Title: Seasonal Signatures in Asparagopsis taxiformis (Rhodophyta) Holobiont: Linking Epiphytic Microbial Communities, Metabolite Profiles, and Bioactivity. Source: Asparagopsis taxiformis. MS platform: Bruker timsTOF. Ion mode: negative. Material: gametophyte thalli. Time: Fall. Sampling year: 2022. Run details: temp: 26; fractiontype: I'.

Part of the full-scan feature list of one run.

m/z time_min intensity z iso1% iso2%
975.3857 14.44 1.4e3 - - -
700.3253 14.44 1.3e3 - - -
510.3649 14.46 2.4e3 - - -
375.2938 14.46 2.0e3 - - -
312.2916 14.46 1.9e3 - - -
679.5489 14.46 1.5e3 - - -
327.1800 14.46 1.3e3 - - -
641.5733 14.48 2.1e3 - - -
449.2946 14.48 1.6e3 - - -
325.3119 14.49 2.3e3 - - -
213.1863 14.49 2.0e3 - - -
701.5944 14.49 2.0e3 - - -
835.5578 14.49 1.9e3 - - -
617.4821 14.49 1.6e3 - - -
587.3396 14.49 1.5e3 - - -
116.9626 14.51 1.3e3 - - -
534.4094 14.53 2.0e3 - - -
512.3621 14.53 1.3e3 - - -
690.5813 14.54 1.4e3 - - -
677.5501 14.56 2.5e3 1 56 -
156.9552 14.58 1.9e3 - - -
469.2393 14.60 1.8e3 - - -
446.2424 14.60 1.2e3 - - -
690.2843 14.61 1.7e3 - - -
465.2245 14.61 1.5e3 - - -
489.2685 14.61 1.2e3 - - -
240.0793 14.65 1.2e3 - - -
138.9105 14.65 9.9e2 - - -
221.0674 14.76 1.6e3 - - -
248.8956 14.79 1.2e3 - - -
354.8599 14.83 1.2e3 - - -
